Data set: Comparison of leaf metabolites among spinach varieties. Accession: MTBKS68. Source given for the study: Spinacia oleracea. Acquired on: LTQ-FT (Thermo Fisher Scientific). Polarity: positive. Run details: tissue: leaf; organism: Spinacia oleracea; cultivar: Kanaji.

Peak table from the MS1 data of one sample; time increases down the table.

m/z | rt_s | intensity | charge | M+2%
521.064 | 1625 | 1.3e4 | - | -
541.281 | 1627 | 1.5e4 | - | -
1070.959 | 1627 | 1.3e4 | - | -
266.232 | 1628 | 4.3e4 | - | -
1018.450 | 1628 | 9.7e3 | - | -
706.362 | 1630 | 2.3e4 | - | -
706.453 | 1630 | 2.3e4 | - | -
707.068 | 1630 | 1.9e4 | - | -
649.286 | 1632 | 3.0e4 | - | -
706.543 | 1632 | 2.5e4 | - | -
249.206 | 1632 | 1.9e4 | - | -
142.097 | 1634 | 3.1e4 | - | -
812.415 | 1636 | 3.4e4 | - | -
777.098 | 1636 | 2.1e4 | - | -
224.185 | 1636 | 1.9e4 | - | -
376.042 | 1636 | 1.3e4 | - | -
1236.070 | 1641 | 3.9e4 | - | -
680.371 | 1641 | 2.9e4 | - | -
1254.542 | 1641 | 2.0e4 | - | -
649.789 | 1641 | 1.9e4 | 2 | -
657.775 | 1643 | 3.6e4 | 2 | -
706.726 | 1643 | 1.7e4 | - | -
714.067 | 1645 | 1.0e4 | - | -
1090.542 | 1647 | 2.7e4 | - | -
893.085 | 1649 | 1.6e4 | - | -
811.446 | 1649 | 1.5e4 | - | -
347.076 | 1649 | 5.2e3 | - | -
649.519 | 1652 | 3.9e4 | - | -
378.031 | 1652 | 2.3e4 | - | -
591.753 | 1654 | 4.5e4 | - | -
266.232 | 1654 | 4.1e4 | - | -
971.484 | 1654 | 3.4e4 | - | -
714.571 | 1654 | 3.4e4 | - | -
793.522 | 1654 | 3.3e4 | - | -
188.019 | 1654 | 6.7e3 | - | -
142.097 | 1656 | 2.8e4 | - | -
892.587 | 1656 | 2.4e4 | - | -
1120.491 | 1656 | 1.6e4 | - | -
198.185 | 1656 | 8.9e3 | - | -
892.712 | 1659 | 3.2e4 | - | -
892.461 | 1659 | 2.7e4 | 2 | -
1019.956 | 1659 | 2.5e4 | - | -
595.477 | 1659 | 2.3e4 | - | -
611.287 | 1659 | 2.1e4 | - | -
892.336 | 1659 | 1.8e4 | 2 | -
609.264 | 1659 | 1.3e4 | - | -
649.428 | 1661 | 4.1e4 | - | -
714.170 | 1661 | 4.1e4 | 2 | -
1020.097 | 1661 | 3.8e4 | - | -
649.610 | 1661 | 3.5e4 | - | -
1020.240 | 1661 | 3.0e4 | - | -
1020.385 | 1661 | 1.9e4 | - | -
469.353 | 1661 | 1.5e4 | - | -
793.634 | 1663 | 3.5e4 | - | -
649.337 | 1663 | 3.0e4 | - | -
793.967 | 1663 | 1.8e4 | - | -
1019.813 | 1663 | 1.7e4 | - | -
893.214 | 1663 | 1.6e4 | - | -
810.398 | 1663 | 1.6e4 | - | -
377.032 | 1663 | 5.7e3 | - | -
266.232 | 1666 | 4.5e4 | - | -
541.281 | 1666 | 1.3e4 | - | -
985.928 | 1668 | 1.8e4 | - | -
1003.402 | 1668 | 8.2e3 | - | -
532.704 | 1670 | 3.7e4 | - | -
374.160 | 1674 | 3.5e4 | - | -
379.038 | 1676 | 3.8e4 | - | -
649.701 | 1676 | 1.8e4 | - | -
536.097 | 1678 | 3.1e4 | - | -
267.550 | 1678 | 2.2e4 | - | -
267.557 | 1678 | 2.1e4 | - | -
267.551 | 1681 | 2.5e4 | - | -
1143.382 | 1681 | 1.8e4 | 1 | -
595.394 | 1681 | 1.8e4 | - | -
249.206 | 1682 | 1.6e4 | - | -
1495.732 | 1682 | 1.5e4 | - | -
593.113 | 1684 | 3.6e4 | - | -
733.379 | 1686 | 2.0e4 | - | -
791.385 | 1686 | 1.1e4 | - | -
188.019 | 1686 | 8.9e3 | - | -
525.714 | 1688 | 2.5e4 | - | -
988.421 | 1688 | 1.4e4 | 1 | -
971.476 | 1688 | 1.3e4 | - | -
971.953 | 1688 | 7.9e3 | - | -
610.266 | 1688 | 6.9e3 | - | -
266.232 | 1690 | 3.6e4 | - | -
971.397 | 1690 | 3.5e4 | 1 | -
535.096 | 1690 | 2.2e4 | - | -
198.185 | 1690 | 1.1e4 | - | -
609.299 | 1690 | 9.0e3 | - | -
1020.097 | 1692 | 1.8e4 | - | -
892.585 | 1695 | 1.4e4 | - | -
714.069 | 1695 | 1.1e4 | - | -
1150.837 | 1697 | 2.0e4 | - | -
236.184 | 1699 | 3.2e4 | - | -
394.340 | 1699 | 1.1e4 | - | -
793.743 | 1701 | 2.2e4 | - | -
345.152 | 1701 | 2.1e4 | - | -
1009.239 | 1701 | 1.8e4 | - | -
784.584 | 1701 | 9.7e3 | - | -
